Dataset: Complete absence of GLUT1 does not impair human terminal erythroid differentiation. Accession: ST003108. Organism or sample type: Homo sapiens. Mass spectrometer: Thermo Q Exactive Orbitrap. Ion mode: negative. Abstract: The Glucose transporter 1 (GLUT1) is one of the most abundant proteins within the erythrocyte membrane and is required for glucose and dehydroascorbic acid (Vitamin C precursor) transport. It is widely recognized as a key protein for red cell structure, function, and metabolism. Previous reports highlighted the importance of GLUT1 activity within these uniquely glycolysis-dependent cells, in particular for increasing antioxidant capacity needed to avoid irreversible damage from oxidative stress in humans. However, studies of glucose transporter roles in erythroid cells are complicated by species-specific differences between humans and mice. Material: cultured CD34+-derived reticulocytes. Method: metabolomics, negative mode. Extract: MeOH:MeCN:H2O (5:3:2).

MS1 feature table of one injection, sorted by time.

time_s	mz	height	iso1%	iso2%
119	469.2826	1.5e4	-	-
119	233.1544	8.4e3	-	-
119	267.1139	2.8e4	-	-
119	666.0600	2.3e4	-	-
119	481.2993	1.4e4	-	-
119	839.6008	8.5e3	-	-
120	449.3122	7.1e4	31	-
120	309.2050	3.8e4	-	-
120	277.1442	3.7e4	-	-
120	762.5847	2.7e4	-	-
120	229.1803	2.2e4	-	-
120	227.0683	1.9e4	-	-
120	193.0861	1.8e4	-	-
120	201.0655	1.7e4	-	-
120	228.0846	1.1e4	-	-
120	229.1440	9.7e3	-	-
120	650.3676	8.2e3	-	-
120	551.3803	4.9e4	53	-
120	818.5913	3.4e4	-	-
120	764.5557	3.2e4	59	-
120	271.1911	2.6e4	-	-
120	482.2541	2.4e4	-	-
120	737.5375	2.4e4	-	-
120	845.6752	2.3e4	-	-
120	816.5321	2.3e4	-	-
120	437.2672	2.3e4	-	-
120	383.1747	2.2e4	-	-
120	824.5447	2.0e4	-	-
120	927.5353	1.9e4	-	-
120	864.5759	1.6e4	50	-
120	860.5427	1.4e4	-	-
120	800.5447	1.3e4	-	-
120	795.5486	1.2e4	-	-
120	759.5659	1.1e4	-	-
120	866.5901	1.1e4	-	-
120	445.1382	8.7e3	-	-
120	797.5162	7.6e3	-	-
120	299.0263	2.7e4	-	-
120	760.5136	2.6e4	-	-
120	299.1860	2.2e4	-	-
120	150.0079	1.8e4	-	-
120	664.3837	1.8e4	-	-
120	134.8635	1.6e4	-	-
120	782.4970	1.3e4	-	-
120	219.1748	1.3e4	-	-
120	590.3834	1.1e4	-	-
120	798.5276	9.8e3	-	-
120	151.0051	8.8e3	-	-
120	849.5991	6.8e3	-	-
121	761.5812	7.7e4	-	-
121	786.5304	7.3e4	41	41
121	275.0362	6.9e4	-	-
121	840.5742	6.3e4	50	-
121	160.9343	5.8e4	-	-
121	790.5966	4.7e4	44	-
121	249.1127	4.2e4	-	-
121	74.9881	4.1e4	-	-
121	745.5510	3.6e4	-	-
121	832.6077	3.4e4	54	-
121	357.1226	3.4e4	-	-
121	379.2160	3.0e4	-	-
121	832.5109	2.9e4	-	-
121	843.5513	2.7e4	61	-
121	838.5971	2.6e4	-	-
121	277.0329	2.5e4	-	-
121	249.1857	2.5e4	-	-
121	816.5770	2.4e4	52	-
121	307.1549	2.3e4	-	-
121	554.3459	2.3e4	-	-
121	100.9320	2.2e4	-	-
121	150.8883	2.0e4	-	-
121	687.5456	2.0e4	-	-
121	910.4549	2.0e4	73	-
121	856.5089	2.0e4	-	-
121	281.1753	2.0e4	-	-
121	359.2622	2.0e4	-	-
121	825.5475	1.8e4	-	-
121	251.1648	1.7e4	-	-
121	789.5502	1.7e4	-	-
121	568.3620	1.6e4	-	-
121	775.5970	1.6e4	58	-
121	819.5516	1.5e4	-	-
121	850.5594	1.4e4	-	-
121	764.5850	1.4e4	-	-
121	858.6222	1.2e4	-	-
121	774.5823	1.2e4	-	-
121	448.1680	1.2e4	-	-
121	343.2309	1.2e4	-	-
121	228.1682	1.1e4	-	-
121	93.0174	1.1e4	-	-
121	409.2616	1.1e4	-	-
121	371.2258	1.1e4	-	-
121	118.0144	1.0e4	-	-
121	361.2777	9.7e3	-	-
121	816.6126	9.0e3	-	-
121	818.5280	9.0e3	-	-
121	245.1211	3.4e4	-	-
121	778.5606	3.4e4	52	-
121	854.5909	2.9e4	81	-
121	830.4976	2.8e4	79	-
121	405.2676	2.7e4	-	-
121	376.2257	2.7e4	-	-
121	821.5672	2.3e4	49	-
121	429.1798	2.1e4	-	-
121	752.5557	2.0e4	56	-
121	852.5757	1.6e4	87	-
121	155.1065	1.4e4	-	-
121	773.5813	1.3e4	-	-
121	279.2328	1.3e4	-	-
121	371.1381	1.3e4	-	-
121	784.5124	1.2e4	-	-
121	255.1600	1.2e4	-	-
121	417.2676	1.0e4	-	-
121	534.3540	7.1e3	-	-
122	177.0910	3.9e4	-	-
122	463.2312	2.1e4	-	-
122	297.1702	1.8e4	-	-
122	283.1915	1.5e4	-	-
122	169.0647	1.4e4	-	-
122	347.0935	8.4e3	-	-
122	138.8887	7.8e3	-	-
122	221.1212	7.0e3	-	-
122	197.1538	3.4e4	-	-
122	295.1087	1.4e4	-	-
122	833.5151	1.3e4	-	-
122	468.2337	7.9e3	-	-
122	219.0872	6.8e3	-	-
122	241.1441	7.6e4	-	-
122	311.1173	3.1e4	-	-
122	287.1861	2.4e4	-	-
122	169.1222	2.3e4	-	-
122	167.1066	2.1e4	-	-
122	788.5454	1.8e4	-	-
122	154.0623	1.7e4	-	-
122	796.5483	1.0e4	-	-
122	378.2924	9.7e3	-	-
122	447.0639	9.7e3	-	-
122	392.2917	8.0e3	-	-
122	313.1651	7.8e3	-	-
122	743.5420	7.7e3	-	-
122	342.1764	7.0e3	-	-
122	185.0808	6.4e3	-	-
122	443.1949	5.5e3	-	-
123	263.1650	7.1e4	-	-
123	243.1962	3.2e4	-	-
123	455.2677	1.7e4	-	-
123	498.2622	1.5e4	-	-
123	284.2673	1.2e4	-	-
123	281.2483	1.1e4	-	-
123	842.5876	1.0e4	-	-
123	830.5887	9.4e3	-	-
123	469.2830	8.8e3	-	-
123	580.3595	6.7e3	-	-
123	426.1868	6.6e3	-	-
123	392.3088	6.6e3	-	-
123	137.0343	5.5e3	-	-
123	489.1468	4.8e3	-	-
123	227.1647	7.7e4	-	-
123	258.0517	3.8e4	-	-
123	191.1068	3.0e4	-	-
123	267.1137	2.9e4	-	-
123	219.1020	2.0e4	-	-
123	339.2359	1.7e4	-	-
123	207.1383	1.6e4	-	-
123	450.2961	1.3e4	-	-
123	243.0844	1.2e4	-	-
123	451.2911	1.1e4	-	-
123	390.2766	8.4e3	-	-
123	297.2070	7.9e3	-	-
123	593.3723	6.4e3	-	-
123	411.2339	5.2e3	-	-
124	311.2228	7.6e4	21	-
124	241.1805	5.6e4	-	-
124	285.2069	2.7e4	-	-
124	101.0592	6.6e3	-	-
124	111.0185	6.6e3	-	-
124	167.1430	3.4e4	-	-
124	389.0764	3.3e4	-	-
125	487.4184	4.0e4	-	-
125	361.1423	2.6e4	-	-
125	299.1622	2.3e4	-	-
125	289.0873	2.1e4	-	-
125	661.3628	6.6e4	31	-
125	511.3578	5.8e4	-	-
125	253.1809	5.5e4	-	-
125	69.4204	5.0e4	-	-
125	748.5288	4.9e4	34	-
125	217.1595	4.9e4	-	-
125	792.5551	4.8e4	44	-
125	175.1119	4.7e4	-	-
125	919.7607	4.4e4	51	-
125	738.5078	4.1e4	53	-
125	777.5634	3.7e4	-	-
125	901.5432	3.6e4	45	-
125	587.3392	3.4e4	-	-
125	291.1599	3.3e4	-	-
125	678.5527	3.1e4	-	-
125	327.2179	2.8e4	-	-
125	775.5478	2.8e4	-	-
125	256.1999	2.7e4	-	-
125	643.3525	2.7e4	-	-
125	253.1439	2.6e4	-	-
125	710.4699	2.5e4	-	-
125	397.2544	2.5e4	-	-
125	816.5308	2.3e4	-	-
125	362.1584	2.2e4	-	-
125	768.5487	2.1e4	-	-
125	711.4773	2.0e4	-	-
125	765.5261	2.0e4	-	-
125	180.0326	1.7e4	-	-
125	738.5397	1.5e4	-	-
125	173.0444	1.4e4	-	-
126	510.3636	6.6e4	-	-
126	366.1653	5.0e4	-	-
126	843.5177	3.9e4	-	-
126	679.5470	3.8e4	-	-
126	778.5733	3.6e4	-	-
126	315.1360	3.2e4	-	-
126	294.1796	3.2e4	-	-
126	359.1839	3.2e4	-	-
126	335.1397	3.0e4	-	-
126	705.5714	3.0e4	-	-
126	698.9717	2.3e4	-	-
126	796.5126	2.2e4	-	-
126	243.1600	2.0e4	-	-
126	135.0436	2.0e4	-	-
126	698.4689	1.6e4	-	-
126	473.2192	1.6e4	-	-
126	722.5132	1.4e4	-	-
126	169.0859	1.3e4	-	-
126	742.5389	2.8e4	-	-
126	257.2113	2.1e4	-	-
127	430.8703	4.3e4	-	-
127	318.9043	4.3e4	-	-
127	717.5267	3.2e4	-	-
127	316.9076	3.1e4	-	-
127	907.5342	2.4e4	-	-
127	827.5638	2.1e4	-	-
127	309.2073	1.4e4	-	-
127	790.5374	1.4e4	-	-
127	611.3291	1.3e4	-	-
127	791.6005	1.0e4	-	-
127	765.5595	8.1e3	-	-
127	181.1587	4.4e4	-	-
127	832.6070	1.9e4	-	-
127	323.1863	4.9e4	-	-
127	289.1809	4.5e4	-	-
127	357.2464	3.6e4	-	-
127	73.5775	1.1e4	-	-
127	173.1172	7.0e3	-	-
128	247.1700	6.2e4	-	-
128	301.0406	4.1e4	-	-
128	167.0365	3.3e4	-	-
128	367.1603	2.8e4	-	-
128	75.9887	2.7e4	-	-
128	403.2519	2.6e4	-	-
128	373.0449	2.5e4	-	-
128	315.2539	2.4e4	-	-
128	76.9860	1.9e4	-	-
128	220.1462	1.9e4	-	-
128	267.1965	1.8e4	-	-
128	150.0080	1.3e4	-	-
128	807.5885	8.2e3	-	-
128	242.0555	7.1e3	-	-
128	255.1962	5.7e4	-	-
128	83.0235	5.6e4	-	-
128	379.2159	5.0e4	39	-
128	161.0992	1.9e4	-	-
128	232.1780	1.8e4	-	-
128	405.2676	1.6e4	-	-
128	403.3069	1.3e4	-	-
128	419.2835	1.2e4	-	-
128	473.4018	1.2e4	-	-
128	429.1793	1.0e4	-	-
128	411.2338	1.0e4	-	-
128	213.1489	9.3e3	-	-
128	236.1049	8.6e3	-	-
128	197.0135	8.5e3	-	-
128	281.2123	7.3e3	-	-
128	389.2747	5.8e4	-	-
128	769.5030	3.8e4	61	-
128	183.1381	2.2e4	-	-
128	845.5331	2.2e4	-	-
128	417.2679	2.1e4	-	-
128	790.5969	1.6e4	-	-
128	524.2783	1.2e4	-	-
128	359.2623	1.1e4	-	-
128	833.6100	1.0e4	-	-
128	357.1224	8.5e3	-	-
128	855.5937	8.0e3	-	-
129	344.2703	9.3e3	-	-
129	365.1379	4.9e4	-	-
129	389.1823	4.5e4	-	-
129	477.3435	2.9e4	-	-
129	225.0071	2.0e4	-	-
129	499.0717	1.3e4	-	-
129	179.0551	9.1e3	-	-
130	241.0385	7.0e4	-	-
130	167.0190	4.1e4	-	-
130	239.1649	3.2e4	-	-
130	240.0637	1.9e4	-	-
130	225.0313	1.1e4	-	-
130	226.0239	1.0e4	-	-
130	501.0696	7.0e3	-	-
130	445.0845	2.4e4	-	-
130	159.0651	8.4e3	-	-
130	821.5334	5.5e4	-	-
130	857.5182	2.9e4	41	-
130	319.2276	2.7e4	-	-
130	463.0955	1.1e4	-	-
130	347.2624	7.5e3	-	-
130	131.0699	7.1e3	-	-
130	744.5533	7.0e3	-	-
130	111.0185	6.8e3	-	-
130	75.0071	6.5e3	-	-
131	339.2360	3.2e4	-	-
131	271.1913	2.2e4	-	-
131	539.3390	1.5e4	-	-
131	150.8883	1.4e4	-	-
131	367.2242	1.3e4	-	-
131	337.2020	1.3e4	-	-
131	101.0592	9.4e3	-	-
131	581.3570	6.4e3	-	-
131	221.1541	4.3e4	-	-
131	768.5527	1.0e4	-	-
131	249.1493	1.0e4	-	-
131	141.0544	9.4e3	-	-
131	185.0810	9.0e3	-	-
131	195.0443	8.7e3	-	-
131	173.0808	8.2e3	-	-
131	201.0760	6.1e3	-	-
131	514.2398	5.3e3	-	-
132	822.5373	2.9e4	32	-
132	377.2732	2.8e4	-	-
132	250.1445	1.1e4	-	-
132	373.2777	1.0e4	-	-
132	475.3905	1.0e4	-	-
132	582.3775	9.7e3	-	-
132	613.5594	8.9e3	-	-
132	344.1733	8.8e3	-	-
132	135.0437	8.6e3	-	-
132	185.1173	8.5e3	-	-
132	793.5021	4.9e3	-	-
132	319.1399	5.5e4	-	-
132	333.1560	4.6e4	-	-
132	564.3441	4.6e4	38	-
132	437.1276	3.7e4	-	-
132	423.1120	3.3e4	-	-
132	883.5343	2.3e4	-	-
132	365.0882	1.5e4	-	-
132	377.1067	1.3e4	-	-
132	537.3829	1.2e4	-	-
132	472.2579	1.1e4	-	-
132	611.4023	9.9e3	-	-
132	612.4041	8.0e3	-	-
132	159.0288	6.2e3	-	-
132	211.1696	3.7e4	-	-
132	635.3356	3.5e4	-	-
132	662.3544	2.1e4	-	-
132	619.4215	1.6e4	-	-
132	455.2770	1.5e4	-	-
132	568.3616	1.1e4	-	-
132	279.2329	7.1e3	-	-
133	169.0648	1.1e4	-	-
133	293.2122	6.1e4	-	-
133	197.1538	3.5e4	-	-
133	291.1964	2.0e4	-	-
133	321.2431	1.8e4	-	-
133	355.2490	1.4e4	-	-
133	406.3066	8.2e3	-	-
133	156.9896	8.0e3	-	-
133	381.2599	7.4e3	-	-
133	156.9434	6.9e3	-	-
133	340.2392	6.4e3	-	-
134	247.1699	5.9e4	-	-
134	515.4495	1.7e4	-	-
134	633.4373	1.5e4	-	-
134	325.2566	1.3e4	-	-
134	198.0633	1.6e4	-	-
134	285.2434	1.6e4	-	-
134	403.3066	1.4e4	-	-
134	309.1379	1.1e4	-	-
134	243.1235	9.9e3	-	-
134	110.9742	7.9e3	-	-
134	118.9609	4.9e4	-	-
134	73.0099	4.5e4	-	-
134	211.0454	4.2e4	-	-
134	427.0682	3.0e4	-	-
134	147.0290	2.9e4	-	-
134	263.1650	2.6e4	-	-
134	477.3251	2.2e4	-	-
134	327.2722	1.5e4	-	-
134	353.2084	1.4e4	-	-
134	561.4373	1.3e4	-	-
134	487.4188	1.2e4	-	-
134	281.2122	1.1e4	-	-
134	219.0873	1.1e4	-	-
134	289.1659	1.0e4	-	-
135	313.2383	7.0e4	-	-
135	471.2626	5.5e4	-	-
